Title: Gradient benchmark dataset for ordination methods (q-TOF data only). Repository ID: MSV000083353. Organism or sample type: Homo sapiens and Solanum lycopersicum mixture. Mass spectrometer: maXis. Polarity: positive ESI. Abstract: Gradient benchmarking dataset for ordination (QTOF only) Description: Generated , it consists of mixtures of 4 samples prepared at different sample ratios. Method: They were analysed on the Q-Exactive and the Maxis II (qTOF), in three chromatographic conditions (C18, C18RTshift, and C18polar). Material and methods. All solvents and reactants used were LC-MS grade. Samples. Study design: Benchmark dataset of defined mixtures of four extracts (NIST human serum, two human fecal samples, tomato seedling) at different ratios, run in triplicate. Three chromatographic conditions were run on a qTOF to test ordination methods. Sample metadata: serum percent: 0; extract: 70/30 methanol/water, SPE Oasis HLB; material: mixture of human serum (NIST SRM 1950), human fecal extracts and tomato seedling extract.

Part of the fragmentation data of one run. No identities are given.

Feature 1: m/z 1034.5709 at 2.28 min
114.086[26.7] / 115.038[27.0] / 127.039[27.5] / 163.045[27.5] / 273.215[42.1] / 325.107[34.1] / 398.339[28.0] / 416.356[100.0] / 417.357[36.2] / 578.405[40.2] / 1032.524[23.0]

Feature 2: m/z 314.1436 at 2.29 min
91.054[7.2] / 93.071[5.3] / 103.054[5.5] / 117.035[27.1] / 121.066[57.5] / 122.067[3.4] / 123.046[3.7] / 144.990[3.0] / 145.030[73.0] / 145.103[4.1] / 146.034[11.3] / 149.063[15.1] / 163.044[3.9] / 177.056[100.0] / 178.057[9.3] / 205.053[8.4]

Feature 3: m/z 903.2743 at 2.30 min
97.024[4.5] / 129.058[3.1] / 167.035[14.5] / 177.057[44.0] / 227.078[3.9] / 245.087[8.0] / 287.000[2.9] / 287.057[100.0] / 288.060[24.2] / 289.060[2.9] / 291.088[13.3] / 292.095[3.7] / 309.103[4.1] / 396.332[2.9] / 449.109[4.3] / 455.158[3.1] / 900.503[7.4] / 901.509[4.0]

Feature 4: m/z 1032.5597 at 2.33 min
97.029[19.8] / 133.052[18.6] / 145.051[43.6] / 163.062[55.3] / 255.210[79.0] / 273.221[45.9] / 353.135[21.4] / 396.329[51.0] / 413.273[17.5] / 414.340[100.0] / 415.338[36.5] / 435.268[19.8] / 576.388[48.3] / 644.016[15.8] / 1028.413[18.1] / 1028.518[42.5] / 1029.514[63.4] / 1030.528[33.9]

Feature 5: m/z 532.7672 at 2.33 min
121.092[8.1] / 131.088[7.1] / 134.099[100.0] / 135.106[33.5] / 136.087[11.8] / 136.112[61.0] / 137.119[11.4] / 145.052[18.3] / 159.116[6.3] / 175.116[7.8] / 329.084[7.3] / 385.087[6.5] / 406.306[7.6] / 424.321[7.3] / 479.124[10.6] / 523.747[36.6] / 524.259[18.8] / 529.778[6.8]

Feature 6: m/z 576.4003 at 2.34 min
119.089[4.3] / 142.124[8.4] / 145.102[5.5] / 147.119[9.8] / 159.122[5.2] / 161.134[27.6] / 173.135[7.0] / 182.153[4.2] / 255.211[100.0] / 256.216[19.1] / 273.222[9.6] / 396.329[18.6] / 397.329[6.4] / 414.337[20.5] / 415.341[5.0] / 435.271[17.0] / 436.276[6.6] / 573.362[4.8]

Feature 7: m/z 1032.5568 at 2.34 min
115.039[32.6] / 127.041[26.3] / 145.049[34.0] / 163.062[27.8] / 255.211[100.0] / 259.079[15.8] / 273.229[19.3] / 325.108[23.3] / 396.329[36.5] / 397.333[16.6] / 414.337[78.2] / 415.340[23.2] / 435.276[19.0] / 576.397[24.2] / 577.403[17.1] / 1028.506[20.9] / 1029.510[23.8] / 1030.509[17.3]

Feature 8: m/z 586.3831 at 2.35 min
134.098[30.5] / 136.113[100.0] / 157.101[12.2] / 253.194[31.4] / 254.204[8.4] / 271.207[7.4] / 388.301[7.1] / 393.975[9.9] / 406.311[7.9] / 455.993[8.3] / 475.997[11.5] / 558.018[56.3] / 559.019[10.6] / 568.360[98.7] / 569.300[6.8] / 569.366[39.9] / 570.369[19.9] / 586.377[98.0]

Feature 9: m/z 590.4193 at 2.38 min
138.127[27.7] / 140.109[97.8] / 143.118[14.9] / 147.121[14.2] / 151.041[16.5] / 159.121[21.3] / 185.134[14.4] / 207.067[18.1] / 253.202[47.9] / 255.212[55.1] / 256.220[33.0] / 271.206[17.8] / 327.192[15.7] / 435.272[42.9] / 572.350[32.7] / 572.395[100.0] / 573.393[41.5] / 576.405[28.3]

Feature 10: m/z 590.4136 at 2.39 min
133.100[2.8] / 138.124[6.1] / 140.102[3.8] / 147.118[2.9] / 159.121[3.2] / 161.131[4.4] / 173.132[3.9] / 206.063[3.0] / 253.202[3.9] / 254.202[3.1] / 255.212[17.7] / 273.221[3.8] / 306.110[7.6] / 307.116[3.6] / 559.020[3.7] / 572.391[15.9] / 574.371[9.5] / 590.407[100.0]

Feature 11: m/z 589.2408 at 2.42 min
134.097[15.4] / 135.107[3.9] / 136.112[41.7] / 140.110[10.8] / 147.120[5.9] / 161.133[21.3] / 255.213[39.7] / 256.217[4.4] / 273.226[7.9] / 306.110[79.0] / 307.111[12.6] / 435.277[11.9] / 558.018[6.9] / 570.380[100.0] / 571.332[4.9] / 571.385[33.5] / 572.386[9.7] / 574.382[4.8]

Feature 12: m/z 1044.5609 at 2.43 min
97.031[30.6] / 134.101[34.7] / 136.114[48.9] / 140.106[81.5] / 145.048[33.4] / 147.045[44.7] / 253.189[30.1] / 255.217[87.7] / 273.215[39.3] / 284.132[29.1] / 285.136[28.8] / 306.107[52.5] / 325.115[41.1] / 443.058[29.3] / 603.081[52.5] / 1026.527[100.0] / 1027.527[44.2] / 1028.518[41.1]

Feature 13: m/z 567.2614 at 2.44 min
119.053[4.6] / 121.068[24.5] / 147.046[100.0] / 148.053[9.6] / 164.052[3.5] / 201.013[3.7] / 284.094[5.2] / 284.131[68.9] / 285.123[7.6] / 426.335[4.3]

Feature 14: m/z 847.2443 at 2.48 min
97.011[4.2] / 97.031[20.9] / 225.072[3.2] / 237.084[5.6] / 303.051[100.0] / 304.053[21.2] / 305.058[4.7] / 345.070[3.4] / 365.114[3.3] / 555.128[3.4] / 622.026[4.5]

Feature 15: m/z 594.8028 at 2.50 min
97.030[8.0] / 131.089[6.8] / 140.109[42.6] / 141.114[7.0] / 147.121[5.2] / 159.122[9.4] / 161.132[28.2] / 255.212[100.0] / 256.216[15.9] / 273.224[10.6] / 435.278[23.4] / 436.281[8.0] / 574.378[27.4] / 575.373[20.2] / 576.388[10.4] / 578.406[10.9] / 579.404[5.4] / 592.382[7.6]

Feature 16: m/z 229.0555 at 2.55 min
115.054[3.2] / 127.056[4.1] / 128.064[32.3] / 129.071[20.2] / 130.076[3.1] / 131.052[11.5] / 139.056[15.6] / 145.064[2.8] / 155.057[6.2] / 157.066[100.0] / 158.071[12.2] / 168.058[7.0] / 173.063[7.7] / 183.045[2.6] / 184.053[17.8] / 185.061[30.6] / 186.061[5.8] / 200.053[8.9]

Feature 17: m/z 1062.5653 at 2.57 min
85.028[2.0] / 145.051[10.9] / 163.064[5.3] / 164.068[2.4] / 178.063[2.0] / 253.196[4.0] / 254.201[2.3] / 271.207[3.3] / 396.325[10.2] / 397.327[5.3] / 414.335[26.9] / 415.340[7.5] / 576.396[8.2] / 577.346[2.6] / 577.387[2.4] / 578.394[2.4] / 644.012[2.1] / 1062.553[100.0]

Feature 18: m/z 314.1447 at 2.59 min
89.041[4.8] / 91.056[6.2] / 93.072[4.8] / 103.056[13.9] / 117.036[31.6] / 118.036[1.6] / 119.051[1.5] / 121.066[65.4] / 122.069[3.6] / 134.039[4.6] / 145.030[100.0] / 146.035[9.1] / 147.045[3.9] / 149.061[23.1] / 163.040[3.3] / 177.056[99.8] / 178.060[13.8] / 194.083[3.1]

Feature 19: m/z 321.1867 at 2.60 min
108.081[59.5] / 108.994[4.9] / 109.089[5.0] / 122.101[5.9] / 126.091[12.3] / 136.078[100.0] / 137.080[10.6] / 150.093[66.0] / 151.097[13.0] / 168.107[53.0] / 169.109[12.3] / 178.091[21.7] / 179.089[9.0] / 196.100[22.4] / 233.168[5.9] / 262.170[5.1] / 275.178[5.5] / 303.173[5.1]

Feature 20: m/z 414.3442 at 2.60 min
121.103[4.0] / 124.111[2.9] / 133.102[4.2] / 145.102[3.2] / 147.121[6.7] / 157.103[9.8] / 159.121[9.2] / 197.133[3.8] / 211.147[5.5] / 212.154[2.7] / 253.199[32.2] / 254.201[6.2] / 271.206[13.6] / 272.209[3.4] / 294.141[4.2] / 396.328[28.6] / 397.333[9.6] / 414.340[100.0]

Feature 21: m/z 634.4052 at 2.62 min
131.087[4.2] / 149.098[13.7] / 157.103[7.9] / 163.113[4.4] / 253.197[46.7] / 254.200[9.6] / 271.208[16.6] / 433.260[11.0] / 434.264[3.8] / 545.348[18.7] / 546.351[5.9] / 556.364[6.9] / 574.376[100.0] / 575.379[37.3] / 576.382[7.3] / 616.386[9.6] / 617.389[3.9] / 634.398[34.7]

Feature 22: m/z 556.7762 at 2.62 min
131.086[6.7] / 145.051[8.0] / 149.098[21.9] / 157.103[12.5] / 163.115[9.2] / 253.197[22.5] / 271.206[6.1] / 412.323[10.8] / 456.200[42.1] / 456.700[21.5] / 479.142[6.0] / 517.754[8.7] / 518.249[13.9] / 518.751[6.4] / 526.758[100.0] / 527.260[60.6] / 527.762[25.1] / 556.770[14.8]

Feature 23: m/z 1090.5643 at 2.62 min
145.052[11.1] / 149.098[6.5] / 163.063[7.5] / 253.198[13.2] / 271.208[7.7] / 295.103[3.6] / 325.116[4.0] / 365.286[6.2] / 383.297[4.8] / 394.313[4.8] / 412.323[5.6] / 472.345[3.8] / 574.376[3.7] / 1030.529[100.0] / 1031.532[48.9] / 1032.539[15.8] / 1072.545[4.3] / 1090.552[91.9]

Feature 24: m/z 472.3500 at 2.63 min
121.104[8.4] / 147.118[10.6] / 149.098[25.4] / 157.104[15.8] / 159.118[10.3] / 163.113[13.1] / 253.196[63.3] / 254.199[10.4] / 271.208[100.0] / 272.209[18.7] / 345.184[20.2] / 383.294[26.7] / 394.309[15.7] / 412.323[96.7] / 413.327[20.9] / 414.330[9.8] / 454.332[14.5] / 472.344[23.9]

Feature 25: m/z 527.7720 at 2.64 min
126.130[1.0] / 127.041[0.9] / 145.052[1.5] / 147.119[1.1] / 157.104[2.3] / 253.197[3.8] / 414.338[5.9] / 415.342[1.8] / 446.740[1.0] / 456.201[5.0] / 456.702[2.3] / 461.745[1.8] / 462.247[1.0] / 479.140[1.6] / 518.761[10.6] / 519.261[7.2] / 519.762[2.6] / 527.767[100.0]

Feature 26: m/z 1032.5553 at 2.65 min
115.041[0.6] / 127.040[0.6] / 145.052[1.8] / 163.062[1.7] / 253.198[2.4] / 271.209[1.2] / 295.106[1.1] / 325.117[0.8] / 396.329[5.7] / 397.332[1.6] / 414.339[10.0] / 415.342[2.9] / 576.392[4.3] / 577.396[1.4] / 870.494[0.6] / 900.502[0.7] / 1014.534[0.6] / 1032.546[100.0]

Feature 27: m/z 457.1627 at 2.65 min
85.030[32.0] / 97.030[66.3] / 98.033[3.1] / 99.046[3.7] / 109.030[17.3] / 115.040[50.8] / 127.040[62.0] / 128.046[4.5] / 133.051[18.7] / 145.052[100.0] / 146.055[7.8] / 163.062[13.4] / 193.053[4.3] / 199.077[8.3] / 223.062[6.4] / 241.073[16.2] / 259.086[11.2] / 295.106[8.1]

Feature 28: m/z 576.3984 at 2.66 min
109.103[1.0] / 114.094[1.9] / 121.103[0.8] / 124.114[1.0] / 126.130[1.5] / 133.104[1.2] / 145.104[0.9] / 147.119[2.3] / 157.104[4.3] / 159.120[1.6] / 171.120[1.0] / 253.198[14.6] / 254.201[2.9] / 271.208[3.0] / 558.382[13.7] / 559.385[4.8] / 560.388[1.0] / 576.392[100.0]

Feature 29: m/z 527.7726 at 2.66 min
124.114[1.2] / 126.130[1.3] / 145.052[1.7] / 147.119[1.2] / 157.104[2.6] / 253.198[4.5] / 414.339[5.9] / 415.342[2.1] / 446.739[1.1] / 456.201[5.5] / 456.703[2.4] / 461.745[2.3] / 462.247[1.3] / 479.140[2.0] / 518.762[11.3] / 519.262[7.5] / 519.764[2.8] / 527.767[100.0]

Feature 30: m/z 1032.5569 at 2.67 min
115.040[0.8] / 127.041[0.7] / 133.052[0.7] / 145.052[2.1] / 163.063[1.8] / 253.198[3.0] / 271.209[1.3] / 295.105[0.9] / 325.117[0.9] / 396.329[6.3] / 397.332[1.6] / 414.339[11.2] / 415.342[3.0] / 576.391[4.5] / 577.395[1.5] / 870.490[0.8] / 900.505[0.9] / 1032.546[100.0]

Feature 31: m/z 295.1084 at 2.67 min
85.030[48.1] / 91.041[7.9] / 97.031[100.0] / 100.048[3.7] / 103.042[4.1] / 109.031[11.7] / 115.041[62.7] / 121.065[4.2] / 127.041[13.5] / 133.027[4.4] / 133.050[14.6] / 135.050[6.9] / 145.051[16.0] / 153.048[3.6] / 165.905[4.3] / 187.986[5.0] / 223.067[3.9] / 283.167[3.8]

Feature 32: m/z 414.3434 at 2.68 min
109.103[3.5] / 121.103[4.0] / 126.129[4.7] / 133.103[4.6] / 145.104[3.2] / 147.119[5.6] / 157.104[10.1] / 159.120[7.7] / 171.119[3.2] / 175.115[5.5] / 211.150[3.0] / 253.198[31.1] / 254.201[5.3] / 271.209[24.4] / 272.212[5.6] / 396.329[28.4] / 397.332[7.8] / 414.339[100.0]

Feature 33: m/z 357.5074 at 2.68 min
98.977[11.7] / 105.073[9.6] / 116.988[9.4] / 121.104[10.7] / 147.118[11.3] / 157.107[10.0] / 158.998[11.2] / 159.120[17.6] / 171.119[9.7] / 177.013[14.5] / 189.011[10.3] / 201.007[27.0] / 213.008[13.9] / 219.020[24.0] / 237.032[100.0] / 253.200[18.6] / 261.031[21.0] / 279.043[29.2]

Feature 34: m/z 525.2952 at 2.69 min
97.030[13.7] / 115.041[14.8] / 126.130[14.8] / 127.041[21.4] / 145.052[26.2] / 147.120[14.8] / 157.103[27.6] / 159.120[18.9] / 253.199[45.4] / 271.207[13.7] / 396.325[14.9] / 414.338[100.0] / 415.341[27.3] / 456.200[57.4] / 456.704[24.2] / 479.143[26.9] / 518.762[84.2] / 519.258[42.0]

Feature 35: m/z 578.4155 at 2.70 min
114.093[2.3] / 126.129[1.7] / 147.119[3.0] / 157.104[2.1] / 161.135[5.5] / 253.198[6.8] / 255.213[16.1] / 256.217[2.6] / 271.207[2.1] / 273.225[2.1] / 433.262[2.4] / 435.276[2.9] / 558.383[5.3] / 559.383[2.0] / 560.397[9.9] / 561.398[3.6] / 576.392[46.2] / 578.408[100.0]

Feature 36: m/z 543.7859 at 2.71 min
126.129[2.6] / 127.041[4.2] / 145.051[6.5] / 161.134[11.1] / 255.213[9.3] / 273.224[3.5] / 414.339[10.6] / 416.354[11.9] / 417.359[3.1] / 435.275[3.0] / 472.214[8.0] / 472.717[4.1] / 474.360[7.3] / 509.150[3.8] / 534.775[13.0] / 535.274[9.2] / 535.779[3.7] / 543.780[100.0]

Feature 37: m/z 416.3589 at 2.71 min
126.130[4.0] / 147.119[6.9] / 159.121[4.5] / 161.135[25.1] / 162.139[3.9] / 253.197[8.8] / 255.214[16.7] / 256.218[4.3] / 271.208[6.1] / 273.224[24.1] / 274.228[5.5] / 294.140[12.3] / 396.328[6.2] / 397.331[3.9] / 398.345[21.0] / 399.347[6.8] / 414.340[25.3] / 416.354[100.0]

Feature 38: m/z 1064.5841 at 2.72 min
127.041[1.6] / 145.052[6.9] / 163.063[3.2] / 255.214[4.1] / 273.224[3.8] / 325.116[2.3] / 398.346[3.0] / 414.337[1.3] / 416.357[12.5] / 417.356[3.1] / 435.277[1.8] / 578.414[5.4] / 1032.545[15.1] / 1033.552[9.6] / 1034.556[14.6] / 1035.562[8.2] / 1036.573[3.1] / 1064.573[100.0]

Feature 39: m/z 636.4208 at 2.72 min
131.088[3.5] / 149.098[11.5] / 161.135[8.0] / 163.114[5.9] / 255.214[45.2] / 256.217[8.6] / 273.224[7.0] / 435.277[29.2] / 436.281[8.0] / 547.366[17.5] / 548.370[6.1] / 558.383[7.4] / 576.393[100.0] / 577.396[36.2] / 578.399[6.6] / 618.404[9.9] / 619.407[4.0] / 636.414[37.9]

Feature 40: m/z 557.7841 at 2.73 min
149.099[11.1] / 161.135[12.1] / 163.114[5.7] / 255.213[7.8] / 414.339[6.4] / 457.209[57.0] / 457.711[27.4] / 458.213[9.7] / 513.253[5.7] / 518.762[9.9] / 519.258[13.4] / 519.759[5.3] / 527.767[100.0] / 528.269[53.0] / 528.770[20.4] / 529.271[5.1] / 548.773[5.5] / 557.777[15.2]

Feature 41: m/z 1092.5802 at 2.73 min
133.052[2.1] / 145.052[5.8] / 149.099[3.6] / 163.063[6.2] / 255.213[6.7] / 259.085[1.8] / 273.225[6.0] / 295.106[3.1] / 325.116[3.1] / 385.313[2.5] / 414.340[2.7] / 1003.518[2.8] / 1032.546[92.2] / 1033.549[45.8] / 1034.553[15.9] / 1035.556[3.0] / 1074.557[3.1] / 1092.568[100.0]

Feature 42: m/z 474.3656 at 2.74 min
131.088[6.5] / 147.120[5.0] / 149.098[19.5] / 161.135[28.8] / 162.134[5.6] / 163.114[10.5] / 255.214[32.0] / 256.217[5.7] / 273.224[100.0] / 274.227[19.6] / 385.312[25.0] / 386.318[7.5] / 396.329[13.5] / 397.322[6.1] / 414.339[94.5] / 415.342[26.2] / 456.348[10.6] / 474.360[22.5]

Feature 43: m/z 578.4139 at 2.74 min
114.094[2.0] / 124.115[1.0] / 126.130[1.5] / 145.104[1.1] / 147.119[2.4] / 159.120[1.4] / 161.135[6.1] / 162.139[0.8] / 173.135[1.0] / 255.214[20.7] / 256.217[4.2] / 273.225[2.7] / 435.278[4.9] / 436.280[1.3] / 560.398[14.9] / 561.402[5.7] / 562.404[1.1] / 578.409[100.0]

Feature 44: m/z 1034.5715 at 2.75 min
115.041[0.6] / 127.041[0.5] / 145.052[1.8] / 163.062[1.8] / 255.214[1.7] / 273.224[1.9] / 295.106[0.8] / 325.116[0.8] / 398.344[2.0] / 399.347[0.6] / 416.355[7.6] / 417.358[2.2] / 435.277[1.1] / 578.408[3.2] / 579.412[1.1] / 902.517[0.6] / 1016.553[0.8] / 1034.564[100.0]

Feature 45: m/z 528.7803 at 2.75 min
97.030[1.1] / 126.130[1.4] / 145.052[2.0] / 147.119[1.1] / 161.135[4.4] / 255.214[3.5] / 358.176[2.0] / 416.355[8.5] / 417.359[2.6] / 457.210[10.1] / 457.711[4.4] / 458.213[1.3] / 462.754[1.9] / 479.141[1.6] / 519.771[11.0] / 520.270[6.9] / 520.772[2.6] / 528.776[100.0]

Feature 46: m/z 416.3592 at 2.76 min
114.094[1.4] / 124.115[1.4] / 126.130[2.0] / 135.119[1.0] / 145.104[1.4] / 147.119[3.2] / 159.119[2.1] / 161.135[20.0] / 162.138[2.5] / 163.115[1.0] / 173.136[1.4] / 255.214[14.9] / 256.217[2.8] / 273.224[19.6] / 274.228[3.6] / 398.345[17.9] / 399.348[5.4] / 416.355[100.0]

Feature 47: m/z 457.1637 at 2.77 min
85.029[30.0] / 91.041[4.0] / 97.030[55.5] / 98.032[3.4] / 99.047[4.2] / 109.030[16.4] / 115.041[56.7] / 116.045[3.8] / 127.041[64.1] / 133.051[20.3] / 145.052[100.0] / 146.057[5.7] / 163.063[15.6] / 193.052[4.5] / 223.061[6.8] / 241.073[16.2] / 259.085[9.0] / 295.107[6.3]

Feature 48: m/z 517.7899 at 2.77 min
85.030[3.3] / 97.030[5.7] / 114.093[2.1] / 115.041[6.1] / 127.041[6.0] / 133.052[2.7] / 145.052[10.2] / 147.119[3.1] / 161.135[8.6] / 163.063[3.0] / 255.214[16.8] / 256.218[3.6] / 273.225[7.1] / 398.346[4.0] / 416.355[100.0] / 417.358[29.6] / 418.362[4.7] / 435.279[2.1]

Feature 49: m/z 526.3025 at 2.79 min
97.031[13.1] / 115.042[11.2] / 126.130[11.7] / 127.041[14.0] / 145.052[23.5] / 147.120[11.9] / 161.136[42.5] / 255.214[37.8] / 358.176[21.5] / 416.356[94.1] / 417.360[28.1] / 457.211[86.0] / 457.713[30.7] / 462.756[16.1] / 479.142[15.6] / 519.772[100.0] / 520.271[57.8] / 520.771[15.8]

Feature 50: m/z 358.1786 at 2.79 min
97.030[13.8] / 98.977[15.9] / 147.120[24.5] / 158.999[20.4] / 161.135[81.1] / 162.137[15.3] / 171.000[15.2] / 173.136[22.9] / 177.009[18.3] / 189.011[23.6] / 201.011[46.8] / 213.010[13.5] / 219.022[52.1] / 237.032[100.0] / 255.213[51.6] / 261.033[27.0] / 273.225[23.4] / 279.043[30.6]

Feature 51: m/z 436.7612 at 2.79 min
85.030[1.8] / 97.031[3.0] / 114.092[1.8] / 145.052[2.0] / 145.104[1.4] / 147.119[2.7] / 159.121[1.9] / 161.136[10.1] / 173.134[1.7] / 255.215[10.4] / 256.218[3.3] / 273.224[10.2] / 274.229[1.8] / 398.346[6.1] / 399.347[3.1] / 416.357[100.0] / 417.360[26.5] / 418.363[4.1]

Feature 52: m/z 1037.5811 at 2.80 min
145.052[2.3] / 163.063[2.1] / 255.214[2.6] / 273.225[2.3] / 398.345[2.2] / 416.356[7.0] / 417.358[2.7] / 435.277[1.2] / 578.410[2.7] / 579.411[1.2] / 1016.553[1.1] / 1034.564[100.0] / 1035.567[83.0] / 1037.574[9.1]

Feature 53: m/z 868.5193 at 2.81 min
868.514[100.0]

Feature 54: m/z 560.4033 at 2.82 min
131.089[5.1] / 149.099[8.4] / 161.136[10.1] / 255.214[5.0] / 389.708[5.4] / 416.358[7.5] / 457.210[31.1] / 457.713[11.2] / 470.738[5.0] / 518.764[5.4] / 527.767[39.9] / 528.271[21.0] / 528.772[16.7] / 529.274[5.2] / 536.759[4.8] / 557.782[6.0] / 558.385[5.3] / 560.399[100.0]

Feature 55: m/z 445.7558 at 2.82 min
98.099[6.1] / 128.077[7.6] / 158.120[5.9] / 219.022[8.0] / 253.194[4.5] / 255.218[4.9] / 271.210[6.1] / 273.225[6.3] / 357.228[4.4] / 380.333[6.5] / 398.343[100.0] / 399.346[15.4] / 400.347[8.4] / 428.322[35.4] / 429.316[9.5] / 430.338[35.9] / 431.342[4.2] / 445.750[26.6]

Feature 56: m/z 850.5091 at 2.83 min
850.266[0.6] / 850.503[100.0]

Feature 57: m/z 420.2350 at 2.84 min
126.093[2.1] / 130.067[2.1] / 161.135[4.3] / 162.139[4.4] / 164.074[2.4] / 178.089[2.0] / 221.115[2.0] / 235.126[4.7] / 236.134[3.0] / 255.214[1.9] / 256.219[3.3] / 273.228[1.7] / 274.229[2.6] / 295.148[100.0] / 296.152[15.7] / 399.352[2.6] / 417.360[14.6] / 418.365[5.0]

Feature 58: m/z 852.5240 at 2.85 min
850.502[2.1] / 852.518[100.0]

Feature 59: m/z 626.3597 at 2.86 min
89.061[2.0] / 133.090[4.8] / 177.116[2.1] / 188.108[1.7] / 394.980[2.0] / 415.979[1.7] / 475.994[1.7] / 476.999[3.1] / 477.995[2.7] / 478.996[3.2] / 540.011[2.8] / 541.014[13.2] / 542.017[3.9] / 559.026[4.2] / 622.038[3.9] / 623.039[100.0] / 624.040[34.6] / 626.354[41.2]

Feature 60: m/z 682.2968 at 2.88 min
119.052[1.2] / 145.029[1.4] / 147.047[9.3] / 148.051[1.1] / 175.043[4.0] / 177.058[4.0] / 179.074[9.1] / 207.069[31.0] / 208.073[3.7] / 221.084[100.0] / 222.088[14.7] / 223.092[1.2] / 225.073[1.1] / 403.143[2.4] / 623.216[6.9] / 624.218[1.6] / 682.290[4.4]

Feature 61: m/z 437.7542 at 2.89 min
97.976[10.0] / 124.125[10.0] / 145.054[9.8] / 211.109[8.0] / 223.094[10.3] / 255.215[12.2] / 270.929[8.9] / 273.217[20.3] / 327.274[8.5] / 337.202[12.4] / 357.198[8.2] / 357.249[9.9] / 398.348[37.3] / 399.329[9.0] / 416.357[100.0] / 417.360[23.9] / 418.366[11.7]

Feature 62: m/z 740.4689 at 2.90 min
114.095[1.2] / 126.130[0.7] / 127.041[1.0] / 145.052[2.2] / 161.136[2.2] / 163.064[1.2] / 251.096[0.5] / 255.215[9.7] / 256.217[1.9] / 273.225[2.0] / 398.342[0.5] / 416.356[0.8] / 597.333[0.8] / 722.457[6.6] / 723.456[2.4] / 724.462[0.7] / 740.466[100.0]

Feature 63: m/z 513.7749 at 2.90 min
95.089[4.7] / 97.029[7.1] / 126.131[5.6] / 133.107[5.3] / 147.117[5.5] / 161.135[35.8] / 255.217[14.7] / 256.219[7.1] / 273.219[5.2] / 398.352[4.7] / 416.358[26.0] / 417.358[5.5] / 442.207[16.0] / 442.707[7.4] / 449.129[9.6] / 504.766[15.2] / 505.265[7.5] / 513.774[100.0]

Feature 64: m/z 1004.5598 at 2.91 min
97.034[1.7] / 114.093[0.9] / 115.042[1.9] / 127.041[0.7] / 133.054[1.3] / 211.064[0.6] / 255.218[2.3] / 259.086[0.7] / 265.099[1.0] / 273.229[3.0] / 295.102[1.3] / 398.346[1.4] / 416.354[5.6] / 417.364[1.4] / 435.277[1.2] / 578.399[1.1] / 1002.538[1.1] / 1004.554[100.0]

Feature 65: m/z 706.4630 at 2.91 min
89.067[1.0] / 198.133[0.9] / 333.054[1.0] / 359.336[1.0] / 375.929[0.8] / 399.068[1.1] / 399.110[2.2] / 602.017[1.3] / 602.060[0.9] / 644.031[1.8] / 645.035[1.1] / 704.448[8.0] / 706.461[100.0]

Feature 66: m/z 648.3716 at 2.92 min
89.063[2.3] / 133.069[1.8] / 133.088[4.8] / 144.071[2.5] / 166.090[1.6] / 177.114[9.7] / 188.106[2.0] / 210.114[1.7] / 221.141[5.2] / 232.130[1.8] / 243.120[1.9] / 283.181[2.7] / 287.145[1.9] / 437.247[1.6] / 645.347[2.1] / 645.861[2.9] / 646.362[2.1] / 648.369[100.0]

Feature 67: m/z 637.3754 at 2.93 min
89.063[29.0] / 131.073[17.2] / 133.089[100.0] / 144.080[10.4] / 177.116[60.7] / 221.144[15.3] / 239.155[9.0] / 255.213[12.9] / 309.188[11.1] / 435.223[10.1] / 435.278[10.1] / 567.299[9.2] / 576.396[25.1] / 577.397[10.3] / 582.040[9.2] / 602.041[22.0] / 613.353[13.4] / 622.032[12.5]

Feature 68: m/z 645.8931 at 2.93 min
89.063[19.5] / 93.059[13.3] / 130.089[15.8] / 131.071[20.6] / 133.090[100.0] / 144.077[13.4] / 157.027[13.3] / 177.115[97.9] / 188.106[18.9] / 221.144[22.6] / 239.154[15.6] / 249.056[13.9] / 259.112[16.5] / 283.182[34.9] / 423.328[13.0] / 569.322[17.3] / 622.020[13.7] / 644.025[70.4]

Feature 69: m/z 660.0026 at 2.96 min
89.062[36.6] / 133.089[94.5] / 134.090[11.1] / 144.080[8.9] / 177.116[100.0] / 178.116[12.8] / 221.145[30.6] / 243.124[10.5] / 283.178[22.1] / 287.146[8.5] / 309.200[8.3] / 337.208[9.6] / 375.208[11.1] / 391.202[9.0] / 419.231[9.6] / 435.233[8.6] / 602.033[28.6] / 613.359[9.5]

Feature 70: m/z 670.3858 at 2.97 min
89.063[3.3] / 133.088[9.2] / 144.084[2.8] / 177.116[7.1] / 188.109[3.4] / 210.121[2.2] / 221.142[3.5] / 283.184[2.6] / 481.262[1.4] / 508.221[1.5] / 602.036[2.2] / 622.031[2.1] / 623.048[1.5] / 657.366[1.3] / 667.375[1.6] / 667.873[1.8] / 668.374[1.9] / 670.384[100.0]

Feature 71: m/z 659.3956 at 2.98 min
89.061[31.9] / 117.094[8.3] / 131.074[8.9] / 133.089[100.0] / 134.093[16.1] / 144.079[11.2] / 166.093[7.3] / 168.111[7.7] / 177.117[95.0] / 221.142[38.9] / 239.154[8.0] / 283.184[18.6] / 287.154[7.4] / 331.187[8.6] / 419.232[11.1] / 463.258[9.2] / 582.021[8.6] / 602.032[16.6]

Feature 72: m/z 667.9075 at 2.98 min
89.061[28.8] / 90.065[15.8] / 133.088[100.0] / 134.095[10.8] / 144.087[11.8] / 177.115[66.1] / 178.124[13.9] / 188.111[18.0] / 221.143[40.2] / 265.172[12.8] / 266.173[12.0] / 283.188[12.0] / 287.150[17.7] / 375.209[13.0] / 540.020[19.2] / 551.320[19.5] / 602.027[28.5] / 622.029[86.7]

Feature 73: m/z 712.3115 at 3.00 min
115.058[1.4] / 121.070[1.9] / 147.049[4.3] / 151.080[2.3] / 161.126[1.4] / 175.048[1.7] / 177.065[2.4] / 179.075[7.1] / 207.070[22.4] / 208.074[4.2] / 251.095[100.0] / 252.100[12.2] / 253.103[2.9] / 403.148[1.6] / 404.151[1.8] / 708.468[1.4] / 709.476[1.8] / 712.306[5.9]

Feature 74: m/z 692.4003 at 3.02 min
89.061[0.9] / 133.089[6.5] / 144.079[2.5] / 166.094[2.6] / 177.115[3.7] / 188.107[1.3] / 199.095[0.9] / 221.139[1.0] / 283.183[0.9] / 540.017[1.2] / 582.014[1.0] / 602.033[2.1] / 622.043[1.2] / 657.373[0.7] / 689.396[3.7] / 689.892[3.3] / 690.388[1.6] / 692.397[100.0]
